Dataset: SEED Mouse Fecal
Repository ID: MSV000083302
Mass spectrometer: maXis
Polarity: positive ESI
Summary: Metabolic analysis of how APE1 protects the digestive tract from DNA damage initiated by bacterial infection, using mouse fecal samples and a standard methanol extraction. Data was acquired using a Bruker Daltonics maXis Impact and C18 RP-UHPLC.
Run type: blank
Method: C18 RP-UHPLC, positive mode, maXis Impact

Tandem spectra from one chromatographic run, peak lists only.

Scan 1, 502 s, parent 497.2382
# m/z (Th), I
95.0853, 34
97.0637, 37
107.0842, 30
121.0997, 25
123.0419, 100
123.0824, 28
123.1171, 25
137.0579, 37
139.0755, 25
149.1304, 28
151.1124, 24
165.0525, 28
179.0674, 24
181.0818, 60
193.0835, 45
195.0985, 35
207.1002, 28
209.0771, 44
211.0927, 29
221.1140, 24
223.0947, 41
235.1304, 46
237.1102, 36
251.1265, 33
267.1218, 26
283.2615, 96
284.2700, 33
295.1501, 40

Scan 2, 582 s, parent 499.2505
# m/z (Th), I
121.0627, 26
123.0416, 100
123.0807, 18
137.0571, 34
177.0870, 27
179.0673, 26
179.1034, 23
181.0834, 90
183.0624, 20
193.0812, 24
195.1006, 29
197.0791, 26
209.0786, 26
221.1129, 22
223.0943, 31
235.1307, 31
237.1105, 39
251.1251, 32
253.1048, 21
253.1414, 20
255.1208, 47
295.1500, 35
307.1542, 20
309.1644, 27
311.1465, 21
497.2405, 21
497.2675, 25
499.2509, 25

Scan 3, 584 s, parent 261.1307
# m/z (Th), I
105.0707, 8
119.0843, 9
123.0805, 11
123.1142, 8
137.0995, 7
145.1012, 6
167.1074, 6
180.1432, 5
261.1299, 100

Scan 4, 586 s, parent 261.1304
# m/z (Th), I
81.0694, 5
109.0656, 8
119.0847, 5
123.0830, 9
131.0843, 5
164.1125, 5
175.1116, 5
259.1172, 6
261.1312, 100

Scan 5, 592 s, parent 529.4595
# m/z (Th), I
123.0415, 9
123.0797, 3
137.0575, 5
139.0718, 2
165.0523, 2
165.0908, 2
179.0685, 2
181.0820, 7
183.0601, 2
193.0841, 2
195.0959, 2
197.0782, 6
207.0980, 2
209.0776, 3
223.0932, 3
237.1095, 2
251.1254, 2
253.1042, 2
255.1204, 6
267.1205, 4
269.1368, 2
281.1341, 2
283.1160, 2
295.1517, 2
527.2723, 2
527.3975, 3
527.4421, 12
529.4580, 100

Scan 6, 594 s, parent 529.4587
# m/z (Th), I
113.0581, 3
123.0411, 12
123.0793, 5
137.0563, 6
164.0777, 3
169.0833, 3
179.0678, 6
179.1048, 4
181.0843, 9
193.0848, 6
195.0981, 6
197.0780, 10
209.0780, 10
211.0941, 6
223.0940, 5
235.0906, 3
235.1326, 3
237.1107, 10
251.1233, 6
253.1023, 4
255.1195, 10
267.1200, 4
281.1379, 3
295.1554, 3
325.1625, 3
527.3937, 7
527.4450, 14
529.4577, 100

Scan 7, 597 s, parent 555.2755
# m/z (Th), I
121.0611, 18
123.0411, 100
137.0572, 56
179.0676, 33
179.1041, 18
181.0837, 51
193.0827, 23
195.0987, 41
197.0792, 29
207.0984, 19
209.0789, 27
221.1164, 19
223.0935, 29
235.1313, 21
237.1080, 34
251.1240, 19
253.1055, 18
255.1190, 25
267.1191, 19
291.1589, 17
295.1140, 22
295.1548, 34
307.1521, 17
311.1498, 30
351.1776, 21
551.6305, 24
552.6357, 64
553.2974, 17

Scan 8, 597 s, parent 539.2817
# m/z (Th), I
123.0416, 100
123.0798, 32
137.0580, 39
177.0866, 17
179.0670, 23
179.1057, 20
181.0843, 37
193.0836, 21
195.0992, 21
197.0802, 29
207.0992, 18
209.0773, 33
221.1146, 20
223.0915, 17
235.1288, 28
237.1077, 34
249.1103, 18
251.1255, 19
256.2631, 21
263.1618, 19
267.1208, 16
277.1412, 19
295.1519, 47
311.2933, 22
409.2192, 18
537.2657, 18
537.3371, 35
539.2819, 22

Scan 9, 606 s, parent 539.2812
# m/z (Th), I
121.0638, 21
123.0415, 100
123.0791, 39
123.1174, 21
137.0566, 39
165.0537, 22
179.0672, 37
181.0830, 44
193.0815, 40
195.1009, 36
197.0791, 30
209.0781, 26
223.0950, 36
235.1315, 29
237.1089, 55
251.1288, 31
255.1188, 22
256.2648, 24
279.1210, 21
282.2776, 36
293.1341, 27
293.1715, 25
295.1507, 49
311.1465, 30
335.1823, 20
537.2708, 25
537.3370, 28
539.2812, 28

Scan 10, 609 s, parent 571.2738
# m/z (Th), I
123.0412, 100
123.0795, 32
137.0578, 49
179.0668, 27
181.0829, 70
183.0615, 24
193.0845, 19
195.0983, 36
197.0781, 45
209.0783, 33
221.1176, 24
223.0931, 23
235.1308, 21
237.1082, 37
239.1219, 19
251.1247, 30
253.1078, 20
255.1190, 47
267.1184, 33
284.2947, 28
295.1546, 26
311.1483, 26
311.2938, 19
313.1600, 25
325.1617, 18
329.1559, 37
568.5656, 39
569.3007, 26

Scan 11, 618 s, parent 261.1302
# m/z (Th), I
95.0842, 6
147.0768, 5
161.0967, 6
164.1084, 6
243.1386, 4
261.1313, 100

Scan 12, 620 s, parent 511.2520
# m/z (Th), I
121.0633, 21
123.0410, 100
123.0792, 24
137.0574, 47
153.0522, 23
165.0517, 19
179.0670, 34
179.1050, 32
181.0828, 48
191.0668, 21
193.0844, 43
195.0987, 23
197.0776, 24
209.0780, 55
223.0930, 35
235.1289, 27
237.1102, 32
251.1269, 24
253.1031, 27
255.1212, 23
256.2646, 22
265.1039, 31
267.1195, 39
279.1185, 19
283.2632, 28
325.1575, 20
509.2685, 26
511.2445, 27

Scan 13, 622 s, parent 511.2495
# m/z (Th), I
121.0619, 20
123.0416, 100
137.0569, 29
163.0738, 26
177.0863, 24
179.0687, 26
179.1064, 26
181.0840, 50
191.0690, 19
193.0853, 43
195.0988, 39
197.0783, 37
209.0785, 49
221.1155, 31
223.0933, 32
235.1312, 20
237.1107, 40
251.1247, 46
253.1033, 30
255.1219, 21
256.2648, 26
265.1061, 19
267.1188, 41
283.2626, 21
309.1665, 23
323.1496, 25
381.1867, 24
509.2607, 30

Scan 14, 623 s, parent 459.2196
# m/z (Th), I
97.0653, 17
121.0626, 12
123.0419, 100
123.0805, 17
137.0574, 34
139.0734, 14
165.0523, 16
179.0676, 18
179.1023, 13
181.0834, 46
183.0619, 26
193.0827, 13
195.0969, 30
197.0788, 50
207.0999, 13
209.0778, 12
211.0947, 21
223.0950, 15
235.1315, 12
237.1089, 21
251.1227, 17
253.1062, 11
253.1397, 12
255.1212, 57
267.1203, 18
269.1357, 16
329.1541, 18
457.3487, 24

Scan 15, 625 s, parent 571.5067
# m/z (Th), I
123.0414, 15
137.0570, 5
177.0878, 3
179.0675, 3
181.0839, 7
183.0619, 5
193.0839, 4
195.0990, 5
197.0778, 6
209.0777, 5
211.0927, 3
235.1304, 3
237.1099, 5
251.1253, 3
253.1426, 2
255.1202, 4
265.1050, 3
267.1194, 5
284.2937, 3
309.1311, 3
309.1667, 3
313.1590, 3
329.1562, 7
341.1542, 2
568.5706, 3
569.2941, 3
569.4905, 9
571.5062, 100

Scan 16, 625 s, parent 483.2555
# m/z (Th), I
123.0417, 100
123.0806, 24
137.0578, 44
165.0862, 28
177.0887, 25
179.0694, 21
179.1029, 30
181.0838, 56
193.0839, 50
195.0978, 33
197.0792, 28
209.0805, 48
221.1142, 41
223.0952, 38
235.1307, 29
237.1101, 55
251.1263, 28
255.1190, 36
267.1216, 23
277.1404, 24
279.1550, 21
293.1754, 21
295.1509, 45
335.1837, 21
351.1792, 25
481.2385, 34
481.2736, 41
483.2588, 35

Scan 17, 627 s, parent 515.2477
# m/z (Th), I
121.0623, 26
123.0415, 100
137.0573, 44
153.0521, 16
165.0525, 14
179.0687, 19
179.1059, 22
181.0835, 51
183.0622, 19
193.0828, 18
195.0991, 32
197.0795, 38
209.0769, 33
211.0940, 18
221.1141, 16
223.0927, 29
237.1088, 46
251.1251, 18
253.1049, 19
255.1194, 47
267.1214, 24
269.1348, 21
271.1145, 16
295.1523, 15
309.1701, 17
311.1461, 21
513.2642, 18
515.2468, 18

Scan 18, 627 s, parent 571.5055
# m/z (Th), I
123.0424, 19
137.0567, 9
165.0521, 4
179.0670, 4
179.1036, 5
181.0830, 13
183.0637, 4
193.0849, 6
195.0986, 8
197.0804, 9
209.0795, 8
221.1175, 4
223.0961, 6
237.1091, 10
239.0885, 4
239.1251, 4
251.1246, 5
253.1047, 5
255.1202, 9
267.1201, 5
269.1379, 4
297.1310, 4
309.1361, 4
309.1653, 4
311.1479, 4
329.1560, 10
569.4899, 20
571.5056, 100

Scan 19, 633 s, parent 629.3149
# m/z (Th), I
123.0418, 100
123.0811, 25
137.0580, 50
179.0671, 28
181.0842, 64
183.0606, 33
193.0834, 49
195.0988, 43
197.0774, 39
209.0816, 35
237.1097, 34
249.1110, 21
251.1250, 24
253.1035, 30
255.1221, 50
293.1721, 21
295.1528, 34
309.1257, 24
311.1475, 29
313.1617, 49
323.1455, 28
325.1603, 36
329.1556, 90
341.1548, 26
385.1826, 23
627.3317, 34
627.5319, 59
629.3214, 23

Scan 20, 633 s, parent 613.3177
# m/z (Th), I
123.0411, 100
123.0796, 30
137.0570, 51
177.0888, 25
181.0837, 82
183.0639, 31
193.0819, 26
195.0989, 65
197.0789, 62
209.0791, 43
221.1149, 26
237.1100, 45
251.1242, 39
253.1059, 37
253.1385, 29
255.1198, 43
295.1500, 42
307.1491, 30
309.1298, 28
309.1663, 28
311.1492, 30
313.1607, 25
323.1461, 32
325.1641, 24
329.1572, 56
341.1577, 33
611.3173, 25
613.3215, 41

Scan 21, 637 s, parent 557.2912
# m/z (Th), I
123.0418, 100
123.0801, 28
137.0578, 61
177.0879, 36
179.0672, 30
179.1035, 30
181.0843, 100
193.0840, 56
195.0992, 42
197.0774, 78
209.0790, 66
211.0907, 30
221.1153, 24
223.0925, 36
235.1306, 35
237.1090, 27
251.1257, 57
253.1405, 24
255.1204, 49
267.1214, 30
295.1517, 30
309.1642, 29
311.1462, 49
329.1577, 26
351.1759, 28
353.1931, 25
555.2806, 34
557.2948, 31

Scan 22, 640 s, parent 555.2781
# m/z (Th), I
121.0615, 24
123.0415, 100
137.0575, 42
179.0656, 37
181.0835, 63
183.0625, 24
193.0849, 40
195.0975, 57
197.0781, 47
209.0773, 36
221.1123, 32
223.0948, 42
237.1099, 49
251.1280, 31
253.1048, 29
255.1227, 33
267.1192, 31
277.1396, 18
279.1193, 23
295.1193, 28
295.1495, 31
309.1656, 22
311.1460, 22
313.1609, 20
329.1589, 22
552.6360, 21
553.3011, 28
555.2774, 22

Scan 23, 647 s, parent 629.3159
# m/z (Th), I
123.0408, 82
137.0574, 80
179.0691, 25
181.0843, 70
183.0612, 32
193.0804, 30
195.0987, 32
197.0769, 45
209.0781, 62
221.1154, 26
223.0910, 27
237.1100, 35
251.1263, 33
253.1053, 25
253.1420, 36
255.1201, 60
267.1190, 37
295.1532, 25
311.1469, 43
313.1623, 50
323.1473, 34
325.1574, 28
329.1572, 100
341.1554, 36
343.1710, 24
627.3225, 33
627.5349, 43
629.3083, 25

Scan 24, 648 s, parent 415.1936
# m/z (Th), I
97.0646, 11
109.1005, 15
123.0412, 100
123.0790, 19
137.0565, 20
137.0974, 10
179.0672, 12
179.1031, 14
181.0828, 15
183.0618, 20
193.0845, 25
195.1001, 13
197.0765, 35
207.0976, 10
209.0777, 77
210.0831, 10
211.0916, 19
223.0938, 20
251.0888, 12
253.1056, 16
255.1204, 69
267.1190, 24
281.0998, 8
281.1373, 11
283.1146, 14
325.1575, 9
361.2345, 10
415.1952, 19

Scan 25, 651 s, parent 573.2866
# m/z (Th), I
123.0415, 100
137.0569, 49
165.0531, 15
179.0657, 20
181.0821, 37
183.0628, 14
193.0847, 18
195.0996, 31
197.0783, 45
209.0775, 27
211.0928, 21
223.0928, 19
237.1114, 35
239.1261, 16
253.1040, 14
253.1413, 22
255.1203, 30
267.1202, 22
269.1346, 21
283.1160, 13
295.1509, 22
297.1323, 17
311.1465, 16
313.1616, 18
329.1569, 54
571.2960, 17
571.5059, 60
573.2879, 23

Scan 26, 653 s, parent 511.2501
# m/z (Th), I
121.0610, 25
123.0416, 100
137.0577, 56
165.0517, 20
177.0878, 28
179.0665, 34
181.0831, 54
193.0830, 62
195.0989, 48
197.0767, 27
209.0780, 58
223.0968, 38
235.1309, 23
237.1112, 42
249.1091, 20
251.1266, 32
253.1387, 20
255.1197, 43
256.2621, 23
265.1032, 26
267.1222, 32
269.1367, 22
279.1218, 19
279.1578, 27
283.1168, 21
309.1672, 21
325.1647, 23
509.2355, 22

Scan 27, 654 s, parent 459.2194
# m/z (Th), I
121.0625, 13
123.0416, 100
124.0453, 11
137.0568, 35
138.0630, 14
165.0531, 14
179.0688, 19
179.1056, 14
181.0825, 29
183.0624, 41
193.0826, 33
195.1001, 31
197.0768, 40
209.0804, 26
211.0925, 20
235.1307, 13
237.1099, 23
237.1443, 15
251.1267, 18
253.1028, 23
253.1412, 13
255.1200, 64
267.1179, 16
269.1356, 22
329.1600, 25
403.2834, 12
403.3166, 14
457.3454, 23

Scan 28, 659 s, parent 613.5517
# m/z (Th), I
123.0410, 19
137.0565, 7
179.0675, 6
181.0844, 10
183.0628, 3
193.0828, 6
195.0992, 5
197.0800, 9
207.0983, 3
209.0801, 6
211.0931, 6
223.0942, 4
237.1108, 9
251.1243, 4
253.1048, 6
253.1401, 4
255.1212, 9
267.1233, 4
293.1339, 4
295.1525, 5
311.1466, 6
313.1629, 6
323.1476, 4
325.1604, 5
329.1573, 10
341.1598, 3
611.5373, 5
613.5522, 100

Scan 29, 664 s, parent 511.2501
# m/z (Th), I
121.0616, 32
123.0416, 100
123.0807, 20
137.0569, 54
163.0724, 27
177.0887, 26
181.0829, 47
193.0833, 40
195.0981, 32
197.0795, 38
209.0782, 67
211.0921, 28
223.0938, 27
235.1320, 25
237.1094, 66
249.1085, 18
251.1233, 38
253.1048, 28
255.1223, 38
256.2625, 31
263.1224, 19
265.1046, 20
267.1193, 28
283.2640, 24
307.1501, 25
309.1681, 21
323.1448, 18
509.2386, 37

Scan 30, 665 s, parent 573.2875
# m/z (Th), I
123.0413, 100
137.0562, 57
179.0676, 21
181.0822, 80
183.0619, 27
193.0836, 33
195.0990, 51
197.0776, 69
209.0779, 36
211.0947, 40
223.0930, 22
235.1298, 27
237.1078, 26
251.1237, 24
253.1044, 40
255.1198, 67
269.1353, 24
295.1511, 28
309.1660, 23
313.1626, 20
325.1620, 21
329.1563, 64
330.1605, 24
571.2691, 32
571.3062, 21
571.4249, 38
571.5092, 57
573.2924, 26
